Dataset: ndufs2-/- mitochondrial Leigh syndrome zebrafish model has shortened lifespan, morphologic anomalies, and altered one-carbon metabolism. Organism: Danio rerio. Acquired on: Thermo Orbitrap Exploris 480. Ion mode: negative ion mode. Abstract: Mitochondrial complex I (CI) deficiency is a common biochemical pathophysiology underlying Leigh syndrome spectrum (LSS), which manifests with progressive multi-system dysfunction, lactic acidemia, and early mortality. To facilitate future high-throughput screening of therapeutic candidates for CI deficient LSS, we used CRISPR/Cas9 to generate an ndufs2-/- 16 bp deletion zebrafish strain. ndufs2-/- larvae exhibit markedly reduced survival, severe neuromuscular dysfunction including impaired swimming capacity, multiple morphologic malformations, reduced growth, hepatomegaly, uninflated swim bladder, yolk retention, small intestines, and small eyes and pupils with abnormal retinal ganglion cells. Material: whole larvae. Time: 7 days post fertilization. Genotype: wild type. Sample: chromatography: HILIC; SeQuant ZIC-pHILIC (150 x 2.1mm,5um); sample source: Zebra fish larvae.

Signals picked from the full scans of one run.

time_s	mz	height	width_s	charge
329	201.088	3.4e5	10	-
329	258.146	3.0e5	24	-
329	385.258	2.9e5	17	1
329	400.221	1.7e5	13	-
329	569.252	1.6e5	11	-
329	222.031	1.4e5	10	-
330	129.020	2.0e6	10	1
330	254.016	9.8e5	4	-
330	246.075	7.7e5	11	1
330	161.046	3.5e5	17	-
330	148.063	2.9e5	9	-
330	262.049	2.7e5	11	-
330	213.125	1.5e5	33	-
330	351.133	1.4e5	7	-
331	112.052	1.1e6	74	-
331	147.045	1.1e6	10	1
331	244.131	3.2e5	13	-
331	326.075	2.7e5	11	-
331	249.050	2.3e5	11	-
331	306.084	1.8e5	10	-
331	168.042	1.3e5	7	-
333	187.109	7.5e5	11	1
333	188.057	5.8e5	11	1
333	212.988	3.6e5	50	-
333	235.119	1.5e5	14	-
333	304.152	1.0e5	23	-
334	164.074	3.3e5	9	1
334	263.016	3.3e5	21	-
334	349.077	2.4e5	16	-
334	143.992	2.4e5	17	-
334	164.070	2.4e5	9	-
334	534.784	2.3e5	21	2
334	330.070	2.2e5	10	-
334	281.151	1.9e5	10	-
334	368.026	1.3e5	10	-
334	268.071	1.1e5	13	-
334	144.031	1.1e5	23	-
336	352.052	4.7e5	11	-
336	162.940	4.6e5	10	-
336	449.205	3.6e5	13	-
336	159.078	2.1e5	11	-
336	255.019	2.1e5	27	-
336	204.000	1.4e5	14	-
336	119.947	1.1e5	50	-
337	236.005	1.9e6	14	1
337	273.085	7.1e5	7	-
337	102.056	3.8e5	14	-
337	274.141	1.5e5	16	-
337	179.068	1.3e5	7	-
337	273.077	1.3e5	11	-
338	295.067	3.1e5	13	-
338	257.240	2.2e5	69	-
338	266.090	2.1e5	13	-
338	247.167	1.8e5	9	-
338	345.178	1.5e5	14	-
338	211.086	1.3e5	11	-
338	152.049	1.1e5	10	-
338	311.041	1.1e5	6	-
338	141.019	1.0e5	20	-
340	142.999	1.1e6	14	-
340	429.200	4.1e5	7	-
340	402.116	3.9e5	7	-
340	168.078	3.8e5	7	-
340	384.106	3.3e5	7	-
340	253.032	2.8e5	17	-
340	166.099	2.5e5	9	-
340	272.100	1.5e5	9	-
340	319.056	1.2e5	9	-
340	219.978	1.1e5	11	-
341	437.215	8.1e5	7	-
341	303.082	5.0e5	9	-
341	220.108	3.3e5	9	-
341	244.100	3.0e5	10	-
341	218.100	2.7e5	6	-
341	445.201	2.2e5	6	-
341	180.042	1.8e5	10	-
341	228.065	1.7e5	13	-
341	218.108	1.6e5	7	-
341	218.107	1.5e5	9	-
341	446.227	1.2e5	14	-
341	255.229	1.0e5	29	-
343	166.018	8.0e5	9	-
343	392.121	7.2e5	9	-
343	154.026	6.5e5	10	-
343	88.041	5.2e5	13	-
343	410.131	4.5e5	7	-
343	300.107	3.7e5	10	-
343	322.078	2.8e5	9	-
343	313.062	2.4e5	13	-
343	218.107	2.3e5	7	-
343	146.083	2.1e5	9	-
343	161.082	1.7e5	10	-
343	235.076	1.7e5	9	-
343	276.063	1.5e5	7	-
343	147.067	1.5e5	9	-
343	240.086	1.3e5	7	-
343	316.081	1.3e5	7	-
343	949.484	1.2e5	16	1
344	205.036	8.2e5	11	-
344	822.714	2.3e5	21	3
344	231.099	1.6e5	7	-
344	1169.112	1.4e5	36	-
344	322.089	1.3e5	7	-
344	169.062	1.3e5	9	-
346	823.383	1.8e5	14	-
346	270.216	1.6e5	96	-
346	344.959	1.1e5	10	-
346	429.137	9.9e4	14	-
347	116.973	1.9e5	24	-
347	190.018	1.7e5	7	-
347	242.221	1.2e5	113	-
347	320.038	1.0e5	17	-
348	237.056	1.1e6	10	1
348	184.011	1.0e6	57	-
348	210.045	2.1e5	9	-
348	216.015	1.7e5	31	-
348	262.956	1.4e5	14	-
348	231.996	1.3e5	17	-
348	176.981	1.1e5	46	-
348	278.930	1.0e5	14	-
350	190.036	2.7e5	34	-
350	173.046	2.6e5	13	-
350	263.024	2.1e5	13	-
350	235.046	2.0e5	11	-
350	223.020	2.0e5	19	-
350	313.999	1.3e5	11	-
350	247.970	1.1e5	19	-
350	143.022	1.1e5	70	-
351	208.986	1.2e6	31	1
351	196.029	3.0e5	9	-
351	228.010	2.2e5	23	-
351	181.051	2.2e5	10	-
351	201.052	1.8e5	11	-
351	299.007	1.2e5	14	-
353	150.042	1.2e6	4	-
353	221.067	8.0e5	17	-
353	226.013	5.9e5	21	-
353	111.009	4.8e5	37	-
353	178.018	4.0e5	9	-
353	112.988	3.4e5	33	-
353	602.335	3.2e5	16	1
353	283.029	2.5e5	19	-
353	1169.613	2.0e5	24	2
353	96.970	1.7e5	20	-
353	462.273	1.1e5	17	-
354	142.999	1.3e6	29	1
354	173.010	1.3e6	36	-
354	172.958	2.9e5	33	-
354	173.094	2.8e5	16	-
354	395.131	2.3e5	7	-
354	233.026	1.6e5	9	-
354	377.120	1.2e5	10	-
354	83.014	1.2e5	31	-
354	288.082	1.2e5	6	-
356	217.004	1.7e6	47	-
356	233.031	6.4e5	33	-
356	283.079	3.0e5	13	-
356	142.051	3.0e5	10	-
356	663.215	2.1e5	14	-
356	157.995	1.4e5	79	-
356	205.066	1.1e5	9	-
357	256.060	6.2e5	13	-
357	279.010	2.3e5	21	-
357	336.031	2.3e5	10	-
357	352.005	1.9e5	9	-
357	389.092	1.0e5	10	-
357	197.049	1.0e5	10	-
358	180.053	1.7e6	11	1
358	242.079	6.8e5	11	1
358	130.051	6.3e5	7	-
358	314.049	4.3e5	17	-
358	232.033	2.8e5	11	-
358	258.057	1.9e5	13	-
358	215.104	1.8e5	10	-
358	374.057	1.7e5	11	-
358	244.131	1.6e5	10	-
358	308.032	1.5e5	13	-
358	290.004	1.5e5	16	-
358	254.028	1.0e5	14	-
360	160.062	1.9e6	4	1
360	232.046	1.5e6	7	1
360	208.001	7.7e5	13	-
360	223.975	1.7e5	13	-
360	164.036	1.5e5	40	-
360	444.101	1.3e5	11	-
360	353.084	1.2e5	6	-
360	185.969	1.1e5	31	-
361	145.015	1.2e6	6	-
361	301.092	5.4e5	6	-
361	248.020	4.4e5	13	-
361	405.077	3.9e5	11	-
361	512.080	2.6e5	10	-
361	421.051	2.6e5	11	-
361	369.068	2.4e5	7	-
361	108.021	1.8e5	10	-
361	292.054	1.7e5	11	-
361	381.033	1.6e5	10	-
361	594.083	1.5e5	9	-
361	578.109	1.3e5	9	-
361	251.104	1.3e5	10	-
361	188.016	1.3e5	13	-
361	383.083	1.0e5	7	-
363	177.041	9.4e5	9	-
363	262.056	9.1e5	4	-
363	339.048	8.1e5	10	1
363	116.036	5.1e5	11	-
363	127.004	3.8e5	9	-
363	115.021	3.6e5	10	-
363	235.020	3.5e5	13	-
363	788.364	3.0e5	17	1
363	209.998	2.5e5	13	-
363	376.114	2.4e5	10	-
363	107.037	2.3e5	9	-
363	496.106	2.2e5	10	-
363	289.038	2.0e5	10	-
363	397.007	1.9e5	10	-
363	350.072	1.5e5	7	-
363	383.012	1.5e5	13	-
363	490.048	1.4e5	11	-
363	285.086	1.3e5	14	-
363	549.146	1.3e5	9	-
363	274.062	1.2e5	6	-
363	344.059	1.2e5	7	-
363	392.089	1.2e5	9	-
363	427.059	1.1e5	11	-
363	435.088	1.1e5	6	-
363	685.112	1.0e5	7	-
364	171.028	9.6e5	10	-
364	301.042	8.0e5	13	1
364	258.080	5.1e5	9	-
364	243.063	4.8e5	11	-
364	186.019	3.8e5	11	-
364	278.030	3.7e5	7	-
364	201.039	3.5e5	9	-
364	393.678	3.4e5	17	2
364	317.016	3.2e5	13	-
364	321.076	3.1e5	10	-
364	275.059	3.0e5	7	-
364	288.987	1.8e5	9	-
364	263.041	1.6e5	11	-
364	474.074	1.5e5	9	-
364	257.083	1.4e5	6	-
364	328.046	1.3e5	10	-
364	324.071	1.1e5	9	-
366	189.058	8.7e5	11	-
366	151.040	7.4e5	11	-
366	270.976	3.0e5	7	-
366	375.152	2.9e5	9	-
366	171.015	2.7e5	9	-
366	231.037	2.6e5	9	-
366	240.074	2.4e5	7	-
366	135.027	2.3e5	7	-
366	192.999	2.2e5	9	-
366	352.089	1.9e5	10	-
366	188.062	1.9e5	11	-
366	247.014	1.7e5	9	-
366	238.094	1.7e5	9	-
366	347.114	1.4e5	14	-
366	367.038	1.2e5	9	-
366	299.094	1.2e5	9	-
366	260.058	1.1e5	6	-
366	240.024	1.0e5	7	-
367	94.981	3.2e5	7	-
367	330.023	2.5e5	17	-
367	278.071	2.0e5	23	-
367	223.083	1.5e5	11	-
367	300.138	1.4e5	9	-
367	299.044	1.3e5	6	-
367	287.098	1.1e5	7	-
367	543.057	1.0e5	29	-
369	217.003	1.7e6	13	-
369	201.058	1.1e6	6	-
369	184.011	9.1e5	24	-
369	230.047	3.5e5	10	-
369	214.066	2.8e5	9	-
369	200.062	1.8e5	6	-
369	215.129	1.6e5	14	-
369	353.120	1.6e5	6	-
369	207.088	1.6e5	13	-
369	260.079	1.5e5	7	-
369	290.056	1.1e5	9	-
369	172.024	1.1e5	16	-
370	228.994	1.8e6	10	-
370	203.020	9.7e5	14	-
370	99.009	8.0e5	34	-
370	217.036	2.7e5	13	-
370	284.123	2.3e5	7	-
370	171.078	1.2e5	13	-
371	281.051	6.2e5	6	-
371	347.073	4.9e5	10	-
371	205.036	3.8e5	7	-
371	192.053	3.6e5	11	-
371	472.231	2.6e5	7	-
371	158.989	2.5e5	119	-
371	189.077	1.5e5	10	-
373	217.003	1.9e6	21	-
373	370.090	4.3e5	7	-
373	300.058	2.6e5	6	-
373	316.032	2.0e5	6	-
373	944.465	1.3e5	14	-
373	139.004	1.1e5	20	-
374	112.986	1.2e6	176	-
374	102.056	3.3e5	13	-
374	453.092	3.1e5	16	-
374	199.134	2.7e5	41	-
374	455.142	2.4e5	11	-
374	228.205	1.7e5	9	-
376	831.266	8.0e5	14	1
376	471.729	5.9e5	19	-
376	204.088	5.6e5	10	-
376	847.241	5.1e5	8	-
376	1104.271	4.3e5	7	1
376	285.272	3.7e5	90	-
376	854.264	3.4e5	17	-
376	159.067	2.8e5	10	-
376	298.247	1.4e5	27	-
377	869.234	1.2e6	9	1
377	612.203	1.1e6	17	1
377	178.063	8.9e5	8	-
377	134.073	7.4e5	18	-
377	666.146	6.0e5	10	1
377	338.085	5.0e5	13	1
377	628.181	4.7e5	14	-
377	226.777	4.4e5	9	-
377	433.160	4.0e5	11	-
377	1066.303	3.6e5	8	-
377	407.161	3.3e5	9	-
377	416.132	3.1e5	23	-
377	247.094	2.5e5	9	-
377	133.051	2.2e5	11	-
377	149.995	1.9e5	14	-
377	674.204	1.4e5	11	-
377	231.099	1.4e5	16	-
379	119.035	1.9e6	6	-
379	278.064	1.1e6	11	1
379	885.208	8.1e5	10	-
379	394.151	5.9e5	20	1
379	294.050	4.6e5	21	-
379	1088.297	4.1e5	18	-
379	226.778	4.0e5	11	-
379	93.046	3.8e5	7	-
379	475.144	3.7e5	16	-
379	137.036	3.6e5	21	-
379	81.046	3.0e5	4	-
379	432.107	2.4e5	14	-
379	136.052	1.9e5	14	-
379	863.217	1.8e5	10	-
379	173.057	1.6e5	16	-
379	215.010	1.3e5	13	-
379	142.041	1.2e5	64	-
379	81.046	1.1e5	19	-
379	151.449	1.1e5	9	-
379	151.395	1.1e5	8	-
379	469.065	1.0e5	26	-
380	116.072	1.4e6	4	-
380	194.069	9.1e5	11	-
380	238.095	4.7e5	10	-
380	322.115	3.7e5	10	-
380	155.060	2.7e5	10	-
380	146.083	2.5e5	13	-
380	109.041	2.4e5	26	-
380	254.221	2.1e5	11	-
380	1051.331	1.6e5	10	-
381	85.005	8.8e5	84	-
381	161.046	7.2e5	16	-
381	203.024	5.8e5	46	-
381	202.027	4.5e5	10	-
381	151.007	3.0e5	7	-
381	100.004	2.7e5	13	-
381	491.122	2.6e5	14	-
381	320.063	2.3e5	4	-
381	186.008	1.7e5	54	-
381	218.007	1.5e5	7	-
381	270.253	1.5e5	41	-
381	175.062	1.2e5	13	-
383	210.078	8.8e5	13	-
383	295.999	2.9e5	26	-
383	354.062	2.9e5	16	-
383	316.032	2.9e5	4	-
383	92.026	1.6e5	14	-
383	108.057	1.4e5	21	-
384	131.035	1.5e6	7	-
384	187.073	9.7e5	6	-
384	178.063	5.5e5	13	-
384	148.052	3.0e5	34	-
384	237.092	2.6e5	11	-
384	346.126	2.4e5	6	-
384	176.047	2.4e5	23	-
384	122.025	1.9e5	29	-
384	193.018	1.8e5	7	-
384	309.171	1.6e5	63	-
386	110.073	2.1e6	11	-
386	151.062	5.6e5	11	-
386	127.002	5.1e5	7	-
386	641.092	4.0e5	220	-
386	241.181	2.5e5	39	-
386	163.062	2.5e5	9	-
386	277.141	2.4e5	7	-
386	157.124	1.9e5	66	-
386	411.128	1.3e5	11	-
